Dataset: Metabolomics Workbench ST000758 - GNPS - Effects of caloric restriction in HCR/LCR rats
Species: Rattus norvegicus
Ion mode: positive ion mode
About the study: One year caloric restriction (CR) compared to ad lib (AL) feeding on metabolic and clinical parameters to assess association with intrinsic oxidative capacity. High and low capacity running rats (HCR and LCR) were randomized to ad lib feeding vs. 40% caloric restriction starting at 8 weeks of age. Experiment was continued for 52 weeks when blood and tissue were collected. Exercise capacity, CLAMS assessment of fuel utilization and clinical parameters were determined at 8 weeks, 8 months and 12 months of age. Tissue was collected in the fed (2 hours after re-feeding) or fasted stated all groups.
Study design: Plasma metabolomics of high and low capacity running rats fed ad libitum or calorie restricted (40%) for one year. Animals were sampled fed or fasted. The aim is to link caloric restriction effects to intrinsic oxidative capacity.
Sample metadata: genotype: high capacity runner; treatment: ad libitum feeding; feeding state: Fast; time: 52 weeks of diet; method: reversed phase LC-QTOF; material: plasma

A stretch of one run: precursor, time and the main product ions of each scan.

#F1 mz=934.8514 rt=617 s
{"mz": [264.2697,612.6080,630.6187,916.8391,934.8548], "intensity": [15,13,100,33,42]}

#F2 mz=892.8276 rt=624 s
{"mz": [88.1130,323.0959,323.1070,575.3785,575.4031,577.5209,591.3729,593.4061,661.6074,815.6012,827.6597,845.6448,845.6722,857.7079,874.8656,875.7160,889.8182,892.8196], "intensity": [17,3,2,6,2,2,4,2,2,5,17,4,8,24,1,13,4,100]}

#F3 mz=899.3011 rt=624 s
{"mz": [203.1789,269.2258,287.2397,313.2723,339.2911,575.5007,576.5112,577.5179,578.5206,599.5020,600.5040,601.5156,625.5143,626.5175,881.7591,882.7625,899.3076], "intensity": [5,7,7,7,8,8,4,100,44,20,10,4,27,12,14,13,9]}

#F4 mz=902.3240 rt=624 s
{"mz": [578.5210,596.8587,597.8596,598.8682,600.5061,601.5196,602.5194,603.5292,604.5353,605.5298,612.8837,613.8896,614.8893,884.7695,885.7697,902.3196], "intensity": [2,5,49,6,2,14,34,13,15,4,4,25,3,4,3,100]}

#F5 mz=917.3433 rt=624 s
{"mz": [611.8779,612.8821,613.8894,614.8939,917.3404], "intensity": [15,96,73,10,100]}

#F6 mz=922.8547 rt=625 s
{"mz": [264.2677,577.5171,600.6071,612.8822,613.8908,614.8943,615.8963,616.8970,617.9044,618.6176,634.8629,904.8223,904.8574,922.8590], "intensity": [12,9,7,14,15,5,5,7,6,100,7,5,6,18]}

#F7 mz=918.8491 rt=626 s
{"mz": [612.8846,613.8893,614.8947], "intensity": [14,100,37]}

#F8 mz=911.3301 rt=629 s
{"mz": [601.5145,603.5309,605.8350,606.8455,607.8513,608.8577,609.8630,610.8688,611.8753,612.8829,613.8834], "intensity": [8,6,6,89,100,99,75,57,45,24,9]}

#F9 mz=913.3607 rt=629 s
{"mz": [607.8507,608.8583,609.8648,610.8704,611.8768,612.8832,613.8868], "intensity": [8,87,100,84,57,36,16]}

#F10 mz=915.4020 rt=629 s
{"mz": [609.8654,610.8704,611.8771,612.8831,613.8894,614.8934], "intensity": [14,98,100,76,34,5]}

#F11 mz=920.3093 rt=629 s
{"mz": [613.8907,614.8929,615.8959,616.8990], "intensity": [45,94,100,7]}

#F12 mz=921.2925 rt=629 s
{"mz": [613.8890,614.8926,615.8970,616.8990,918.3533], "intensity": [18,61,100,81,5]}

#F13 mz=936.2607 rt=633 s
{"mz": [264.2682,614.6180,614.8926,615.8976,630.9197,631.9228,632.6316,918.8652,936.2614], "intensity": [11,9,4,5,7,10,84,9,100]}

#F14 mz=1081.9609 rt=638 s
{"mz": [149.0227,184.0733,279.1594,369.3508,370.3545,391.2827,392.2872,690.6174,691.6158,797.6851,1081.9542], "intensity": [3,10,2,3,2,24,11,2,3,3,100]}

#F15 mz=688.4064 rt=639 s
{"mz": [148.0639,369.3494,671.5674], "intensity": [4,100,38]}

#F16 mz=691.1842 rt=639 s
{"mz": [161.1331,369.3517,370.3561], "intensity": [4,100,43]}

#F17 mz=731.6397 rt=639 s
{"mz": [59.0634,149.1357,184.0768,189.1635,233.2318,260.2493,287.2801,369.3526,370.3517,370.3644,731.6451], "intensity": [19,3,4,2,2,1,2,22,10,3,100]}

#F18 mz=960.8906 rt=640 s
{"mz": [102.1287,925.7905,943.7950,960.8856], "intensity": [20,2,3,100]}

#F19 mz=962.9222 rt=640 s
{"mz": [88.1138,102.1285,103.1328,173.1528,369.3506,370.3559,640.6193,649.6297,927.7782,927.8394,945.8058], "intensity": [6,100,16,6,5,11,5,8,8,14,27]}

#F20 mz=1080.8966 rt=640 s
{"mz": [149.0236,279.1592,369.3507,391.2845,408.3097,690.6147,1080.9031], "intensity": [11,5,16,100,4,15,40]}

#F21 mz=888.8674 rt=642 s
{"mz": [264.2677,604.6025,614.6199,632.6312,870.8627,888.8721], "intensity": [18,22,8,100,19,33]}

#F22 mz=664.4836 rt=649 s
{"mz": [88.1153,273.1829,369.3525,369.3775,382.3554,395.2657,440.2063,495.2670,496.2670,552.3436,563.4057,577.4498,629.4990,629.5494,647.5479,647.6878,647.7166,664.4829], "intensity": [7,7,82,9,6,12,10,10,33,7,11,7,7,11,100,15,15,32]}

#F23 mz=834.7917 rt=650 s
{"mz": [184.0762,369.3485,370.3564,519.4362,535.5125,537.5195,547.4769,561.5226,563.4930,563.5410,575.5022,577.5394,591.5613,774.5735,817.7351,817.7634,817.8331,834.7803], "intensity": [6,6,11,4,16,73,5,50,6,41,14,5,11,16,7,14,8,100]}

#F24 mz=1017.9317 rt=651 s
{"mz": [102.1296,273.2517,369.3502,647.5770,649.5864,737.6796,935.7668,935.8082,1017.9320], "intensity": [2,1,35,5,3,3,1,4,100]}

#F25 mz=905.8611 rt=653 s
{"mz": [576.5070,577.5208,578.5201,603.5322,604.5374,605.5498,606.5533,607.5674,608.5675,631.5648,632.5671,888.8064], "intensity": [5,7,13,36,77,49,100,8,17,7,19,6]}

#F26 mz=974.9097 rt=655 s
{"mz": [88.1134,125.1128,369.3493,579.5239,580.5433,629.5200,629.5660,631.5591,631.5754,633.5775,675.6085,868.8356,871.7639,872.7705,889.7639,939.9813,956.9334,974.9006], "intensity": [10,2,6,3,4,2,5,6,2,2,2,3,3,2,2,3,4,100]}

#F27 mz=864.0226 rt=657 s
{"mz": [561.5079,562.5209,563.5386,564.5413,565.5518,566.5560,589.5524,590.5532,603.5454,604.5398,762.6024,846.7938], "intensity": [10,14,49,100,16,36,12,21,7,19,4,24]}

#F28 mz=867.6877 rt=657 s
{"mz": [579.5319,580.5355,865.0291], "intensity": [80,100,4]}

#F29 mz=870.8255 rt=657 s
{"mz": [579.5327,580.5363,581.5390,582.5412,583.5444,870.8260], "intensity": [5,15,35,47,29,100]}

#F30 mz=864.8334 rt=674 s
{"mz": [563.5357,565.5523,577.5155,591.5679,593.5845,605.5464,619.6003,847.8085,864.8303], "intensity": [38,100,14,90,13,11,7,20,88]}
